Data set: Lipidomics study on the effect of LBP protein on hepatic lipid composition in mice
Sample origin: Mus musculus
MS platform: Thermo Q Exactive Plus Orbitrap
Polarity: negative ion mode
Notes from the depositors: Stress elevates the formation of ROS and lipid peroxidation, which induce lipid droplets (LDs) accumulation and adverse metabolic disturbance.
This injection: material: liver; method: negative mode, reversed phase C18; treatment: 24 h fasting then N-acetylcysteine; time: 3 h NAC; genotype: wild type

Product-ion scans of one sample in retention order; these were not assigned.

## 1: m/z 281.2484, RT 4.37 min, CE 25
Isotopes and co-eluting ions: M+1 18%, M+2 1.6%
mz,intensity
281.176,1
281.248,100
281.306,1
281.321,1

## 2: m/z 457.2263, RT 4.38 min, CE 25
mz,intensity
99.925,5
100.925,1
100.932,7
115.920,100
116.928,6
142.943,1
152.996,1
160.892,3
172.954,15
174.955,6
283.264,3
304.914,2
383.189,2
409.206,3
425.139,30
457.226,17

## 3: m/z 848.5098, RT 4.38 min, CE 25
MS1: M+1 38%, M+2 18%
mz,intensity
99.924,6
101.017,2
116.928,2
118.977,2
157.966,4
190.220,2
283.263,12
301.225,6
440.225,3
543.665,2
690.880,2
707.491,8
780.522,100
790.834,2

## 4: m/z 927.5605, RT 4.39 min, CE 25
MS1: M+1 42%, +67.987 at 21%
mz,intensity
110.941,4
112.984,32
283.264,74
284.270,5
327.668,5
723.598,100
755.219,3
791.582,16

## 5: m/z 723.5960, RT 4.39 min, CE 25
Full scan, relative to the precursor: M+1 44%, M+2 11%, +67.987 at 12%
mz,intensity
283.264,100
284.267,5
457.336,1
723.596,39

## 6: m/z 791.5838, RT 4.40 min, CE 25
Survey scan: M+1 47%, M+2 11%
mz,intensity
283.264,100
284.268,5
457.334,1
723.596,85
791.583,3

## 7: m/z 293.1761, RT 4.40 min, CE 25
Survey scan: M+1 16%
mz,intensity
96.959,4
144.889,1
177.921,1
192.115,1
193.159,7
220.146,15
221.129,2
221.154,63
221.179,1
234.940,1
236.105,83
236.133,2
249.185,3
293.179,100

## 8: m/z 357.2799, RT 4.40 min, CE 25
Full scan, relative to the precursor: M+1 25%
mz,intensity
80.948,1
99.924,2
100.924,1
158.978,1
170.852,1
174.956,2
186.994,1
227.040,1
288.936,2
288.970,1
301.234,1
313.289,3
357.280,100

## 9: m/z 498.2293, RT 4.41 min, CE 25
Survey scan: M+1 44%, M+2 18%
mz,intensity
99.925,9
157.967,5
185.962,100
283.264,8
301.207,6
306.922,4
386.214,4
414.208,5
425.196,3
454.238,16
457.193,4
498.223,7

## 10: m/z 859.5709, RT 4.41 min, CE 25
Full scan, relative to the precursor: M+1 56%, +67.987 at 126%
mz,intensity
112.984,29
146.983,3
283.264,82
301.227,21
371.325,4
723.598,100
791.582,11
799.665,6

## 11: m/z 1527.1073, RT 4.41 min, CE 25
mz,intensity
98.273,9
99.925,11
124.057,7
146.297,8
283.264,100
284.267,24
301.204,17
723.595,29
724.599,26
780.522,66
781.524,94

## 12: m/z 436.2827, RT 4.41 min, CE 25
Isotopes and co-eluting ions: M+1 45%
mz,intensity
76.890,4
78.958,5
110.940,4
112.908,4
140.011,7
196.038,17
239.236,6
408.329,7
436.284,100

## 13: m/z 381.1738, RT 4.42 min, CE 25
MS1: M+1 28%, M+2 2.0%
mz,intensity
99.925,8
100.933,2
115.920,5
116.928,22
117.935,1
301.222,1
319.172,1
337.184,3
351.163,1
369.174,3
377.142,1
381.174,100

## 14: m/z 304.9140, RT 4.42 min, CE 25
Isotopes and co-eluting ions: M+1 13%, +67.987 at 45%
mz,intensity
146.960,19
158.978,1
174.955,100
226.966,2
301.212,1
304.914,4

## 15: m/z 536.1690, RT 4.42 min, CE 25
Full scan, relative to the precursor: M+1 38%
mz,intensity
99.925,10
104.033,10
112.984,21
115.920,12
116.928,10
144.923,16
168.060,10
187.941,21
197.241,10
227.242,10
227.265,28
231.932,16
236.928,16
255.232,10
301.233,13
310.954,10
344.818,10
412.193,19
424.137,10
424.190,49
468.182,100
468.321,10
513.921,10

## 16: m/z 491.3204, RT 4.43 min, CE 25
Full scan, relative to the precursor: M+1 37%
mz,intensity
76.965,3
96.959,5
173.912,2
184.787,2
197.225,3
301.220,3
319.397,2
491.320,100

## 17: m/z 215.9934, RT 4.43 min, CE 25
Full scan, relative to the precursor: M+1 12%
mz,intensity
125.872,1
144.008,2
157.862,2
215.993,100

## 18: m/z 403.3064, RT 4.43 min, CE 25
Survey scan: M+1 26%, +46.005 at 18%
mz,intensity
110.941,45
112.985,56
120.057,20
144.905,22
151.093,20
154.932,100
168.048,23
198.922,99
211.862,23
287.710,23
301.220,39
357.279,32

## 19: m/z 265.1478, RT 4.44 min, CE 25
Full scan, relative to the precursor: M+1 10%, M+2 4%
mz,intensity
96.959,6
265.148,100

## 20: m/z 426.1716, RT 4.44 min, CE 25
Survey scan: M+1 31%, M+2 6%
mz,intensity
80.013,2
99.925,88
100.932,8
103.099,2
115.920,76
116.928,15
141.936,5
144.922,28
301.206,2
301.237,2
338.204,3
381.174,100
382.193,3

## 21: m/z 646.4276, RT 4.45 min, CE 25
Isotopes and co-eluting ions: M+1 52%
mz,intensity
83.117,3
99.925,5
281.247,9
301.224,4
364.171,56
364.223,3
519.014,3
646.428,100

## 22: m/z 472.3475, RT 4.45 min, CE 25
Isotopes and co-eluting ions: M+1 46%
mz,intensity
103.919,3
110.944,3
115.103,3
127.122,3
301.197,4
301.233,10
383.191,7
395.112,4
427.179,5
472.347,100

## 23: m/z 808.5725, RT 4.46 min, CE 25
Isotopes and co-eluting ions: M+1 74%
mz,intensity
110.944,7
283.264,100
284.268,18
303.890,6
389.329,6
392.346,6
723.594,40
724.598,23
808.582,57

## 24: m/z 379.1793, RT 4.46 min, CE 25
mz,intensity
97.930,5
99.925,2
113.925,4
114.933,15
116.928,2
146.960,5
174.955,100
242.943,17
335.192,1
349.172,1
367.180,3
379.180,72

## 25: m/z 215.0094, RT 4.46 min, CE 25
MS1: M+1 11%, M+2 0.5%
mz,intensity
214.960,1
215.009,100
215.048,1
215.057,1
215.127,1

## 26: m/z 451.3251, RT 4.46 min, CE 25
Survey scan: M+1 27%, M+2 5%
mz,intensity
112.828,1
451.325,100

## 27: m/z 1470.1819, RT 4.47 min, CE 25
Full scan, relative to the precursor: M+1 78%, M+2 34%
mz,intensity
283.264,100
284.267,8
457.334,1
722.600,7
723.596,66
724.599,7

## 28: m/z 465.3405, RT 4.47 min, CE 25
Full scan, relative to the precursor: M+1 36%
mz,intensity
90.007,1
96.959,4
146.923,1
174.955,2
182.955,1
192.928,3
196.038,1
228.178,1
301.208,1
372.886,1
397.228,1
465.338,100

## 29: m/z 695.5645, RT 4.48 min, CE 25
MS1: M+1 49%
mz,intensity
115.034,5
153.815,5
255.233,100
283.264,86
287.066,5
301.231,12
303.086,6
383.080,5
470.876,6
520.232,5
695.564,67

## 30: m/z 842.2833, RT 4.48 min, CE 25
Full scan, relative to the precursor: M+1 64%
mz,intensity
150.914,13
164.930,20
216.919,7
216.963,8
248.017,22
251.002,10
277.020,11
283.266,43
284.266,10
304.007,41
322.017,100
390.097,9
502.486,8
558.216,31
711.036,7
768.452,16
782.519,8
797.286,11

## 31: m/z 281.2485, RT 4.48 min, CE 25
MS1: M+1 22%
mz,intensity
281.176,1
281.248,100

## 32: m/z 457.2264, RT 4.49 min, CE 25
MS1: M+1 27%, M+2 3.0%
mz,intensity
99.925,5
100.932,7
115.920,100
116.927,7
132.922,2
172.954,13
174.955,2
283.265,2
383.189,2
409.204,2
425.139,15
457.227,18

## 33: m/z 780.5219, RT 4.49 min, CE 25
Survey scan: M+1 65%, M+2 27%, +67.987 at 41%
mz,intensity
99.925,11
115.919,2
116.927,3
156.959,1
157.967,7
159.893,1
195.125,1
195.922,1
211.978,1
229.989,1
283.264,26
283.300,1
304.913,1
349.218,1
383.189,2
386.211,5
412.229,2
424.229,5
436.229,1
440.223,5
442.240,4
466.240,3
496.251,3
565.991,1
707.492,15
722.597,2
780.522,100

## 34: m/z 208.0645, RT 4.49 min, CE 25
mz,intensity
79.956,1
89.078,1
103.919,1
121.900,1
163.985,2
164.107,1
200.973,1
208.064,100

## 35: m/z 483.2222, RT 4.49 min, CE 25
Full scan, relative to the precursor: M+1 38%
mz,intensity
99.924,4
110.942,2
115.920,6
208.144,2
255.232,5
266.915,2
301.213,2
336.680,2
483.222,100

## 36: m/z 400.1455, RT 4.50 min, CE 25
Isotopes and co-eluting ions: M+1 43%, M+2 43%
mz,intensity
99.925,10
115.920,10
118.899,12
301.214,7
355.160,11
355.223,4
364.172,25
400.148,100

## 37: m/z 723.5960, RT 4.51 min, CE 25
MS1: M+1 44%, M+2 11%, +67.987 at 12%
mz,intensity
283.264,100
284.267,5
457.336,1
723.596,41

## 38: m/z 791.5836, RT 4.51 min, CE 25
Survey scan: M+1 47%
mz,intensity
283.264,100
284.267,5
457.334,2
723.596,86
791.583,3

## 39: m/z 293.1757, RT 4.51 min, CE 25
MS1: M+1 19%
mz,intensity
96.959,3
110.945,1
193.159,7
207.138,1
220.146,17
221.129,2
221.154,69
221.179,1
235.135,1
236.077,3
236.105,100
237.114,2
249.185,4
293.178,82

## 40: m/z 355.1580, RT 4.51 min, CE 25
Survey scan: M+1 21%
mz,intensity
99.925,7
110.936,2
115.919,6
116.927,24
121.900,2
144.894,2
185.866,2
249.244,2
267.334,2
301.226,4
311.167,2
343.157,4
355.158,100
